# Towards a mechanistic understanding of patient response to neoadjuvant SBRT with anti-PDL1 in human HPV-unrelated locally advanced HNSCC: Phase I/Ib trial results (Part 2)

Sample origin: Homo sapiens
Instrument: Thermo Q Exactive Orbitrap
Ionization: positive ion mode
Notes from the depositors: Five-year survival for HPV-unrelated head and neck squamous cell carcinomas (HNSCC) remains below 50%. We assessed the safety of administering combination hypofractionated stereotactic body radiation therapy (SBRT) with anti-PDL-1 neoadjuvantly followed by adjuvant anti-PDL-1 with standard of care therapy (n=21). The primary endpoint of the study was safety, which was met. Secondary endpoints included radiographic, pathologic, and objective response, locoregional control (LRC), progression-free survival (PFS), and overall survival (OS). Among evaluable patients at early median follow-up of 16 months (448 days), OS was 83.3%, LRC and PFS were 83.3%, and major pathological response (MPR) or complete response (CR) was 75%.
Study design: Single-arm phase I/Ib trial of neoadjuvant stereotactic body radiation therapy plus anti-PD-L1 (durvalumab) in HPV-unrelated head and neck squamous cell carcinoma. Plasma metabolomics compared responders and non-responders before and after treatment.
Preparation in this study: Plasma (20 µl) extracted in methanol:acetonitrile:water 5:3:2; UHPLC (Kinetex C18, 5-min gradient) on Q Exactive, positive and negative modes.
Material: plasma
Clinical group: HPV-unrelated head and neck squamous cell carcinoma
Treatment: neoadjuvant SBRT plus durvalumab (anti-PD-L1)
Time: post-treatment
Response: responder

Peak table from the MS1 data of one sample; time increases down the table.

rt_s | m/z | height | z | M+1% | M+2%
252 | 170.985 | 7.1e4 | - | - | -
252 | 190.967 | 5.9e4 | - | - | -
252 | 203.971 | 4.8e4 | - | - | -
252 | 141.091 | 4.8e4 | - | - | -
253 | 113.060 | 4.2e4 | - | - | -
253 | 348.014 | 4.9e4 | - | - | -
254 | 299.857 | 4.2e4 | - | - | -
254 | 212.944 | 4.8e4 | - | - | -
254 | 142.123 | 4.4e4 | - | - | -
254 | 159.006 | 4.1e4 | - | - | -
254 | 307.914 | 4.1e4 | - | - | -
255 | 86.096 | 7.6e4 | - | - | -
255 | 96.044 | 4.4e4 | - | - | -
255 | 311.895 | 3.9e4 | - | - | -
255 | 157.994 | 1.8e5 | - | - | -
255 | 102.066 | 4.8e4 | - | - | -
255 | 159.962 | 4.8e4 | - | - | -
255 | 100.014 | 1.6e5 | - | - | -
256 | 91.507 | 8.2e4 | - | - | -
256 | 130.533 | 2.7e5 | - | - | -
257 | 95.086 | 4.0e4 | - | - | -
257 | 176.958 | 3.5e4 | - | - | -
257 | 84.057 | 1.2e5 | - | - | -
257 | 236.956 | 1.1e5 | - | - | -
257 | 363.035 | 6.7e4 | - | - | -
257 | 308.897 | 5.4e4 | - | - | -
257 | 298.942 | 3.9e4 | - | - | -
257 | 237.954 | 1.4e5 | - | - | -
257 | 143.070 | 4.7e4 | - | - | -
257 | 217.985 | 4.4e4 | - | - | -
257 | 212.944 | 3.9e4 | - | - | -
257 | 310.857 | 3.9e4 | - | - | -
257 | 127.074 | 3.5e4 | - | - | -
258 | 224.128 | 4.9e4 | - | - | -
258 | 183.102 | 4.5e4 | - | - | -
258 | 318.907 | 4.2e4 | - | - | -
258 | 172.152 | 3.9e4 | - | - | -
258 | 203.971 | 3.7e4 | - | - | -
258 | 291.890 | 6.0e4 | - | - | -
258 | 196.091 | 5.4e4 | - | - | -
258 | 144.989 | 4.7e4 | - | - | -
258 | 354.285 | 4.1e4 | - | - | -
259 | 157.994 | 1.7e5 | - | - | -
259 | 128.971 | 4.1e4 | - | - | -
259 | 90.008 | 8.6e4 | - | - | -
259 | 322.886 | 6.3e4 | - | - | -
259 | 488.961 | 6.0e4 | - | - | -
259 | 307.914 | 4.4e4 | - | - | -
259 | 280.892 | 4.2e4 | - | - | -
260 | 130.050 | 4.1e4 | - | - | -
260 | 111.092 | 6.4e4 | - | - | -
260 | 310.022 | 3.8e4 | - | - | -
260 | 90.008 | 7.3e4 | - | - | -
261 | 132.035 | 1.4e5 | - | - | -
261 | 172.985 | 3.8e4 | - | - | -
261 | 170.985 | 4.6e4 | - | - | -
262 | 127.075 | 5.1e4 | - | - | -
262 | 142.997 | 3.4e4 | - | - | -
263 | 159.006 | 4.1e4 | - | - | -
263 | 112.522 | 3.4e4 | - | - | -
263 | 130.050 | 3.9e4 | - | - | -
263 | 192.967 | 3.5e4 | - | - | -
263 | 224.128 | 3.4e4 | - | - | -
263 | 193.006 | 2.8e4 | - | - | -
263 | 117.028 | 4.6e4 | - | - | -
263 | 116.107 | 4.5e4 | - | - | -
263 | 86.084 | 4.3e4 | - | - | -
263 | 354.285 | 4.1e4 | - | - | -
263 | 142.123 | 3.6e4 | - | - | -
264 | 126.103 | 1.1e5 | - | - | -
264 | 173.984 | 4.0e4 | - | - | -
264 | 153.127 | 3.9e4 | - | - | -
264 | 359.007 | 3.3e4 | - | - | -
264 | 182.012 | 3.3e4 | - | - | -
264 | 175.999 | 3.2e4 | - | - | -
264 | 121.971 | 3.2e4 | - | - | -
265 | 127.075 | 5.2e4 | - | - | -
265 | 128.971 | 3.8e4 | - | - | -
265 | 124.039 | 3.7e4 | - | - | -
265 | 135.928 | 3.1e4 | - | - | -
265 | 128.118 | 5.8e4 | - | - | -
265 | 310.022 | 3.6e4 | - | - | -
265 | 99.080 | 3.2e4 | - | - | -
265 | 185.154 | 2.9e4 | - | - | -
265 | 173.081 | 3.5e4 | - | - | -
265 | 348.014 | 3.4e4 | - | - | -
265 | 302.921 | 2.9e4 | - | - | -
266 | 284.910 | 2.8e4 | - | - | -
267 | 242.035 | 3.3e4 | - | - | -
267 | 321.905 | 4.1e4 | - | - | -
267 | 237.945 | 3.4e4 | - | - | -
268 | 157.122 | 2.8e4 | - | - | -
268 | 127.075 | 5.0e4 | - | - | -
268 | 99.969 | 3.1e4 | - | - | -
268 | 105.520 | 3.8e4 | - | - | -
268 | 125.060 | 3.3e4 | - | - | -
268 | 128.071 | 3.1e4 | - | - | -
269 | 117.028 | 4.0e4 | - | - | -
269 | 98.955 | 3.8e4 | - | - | -
269 | 118.050 | 3.8e4 | - | - | -
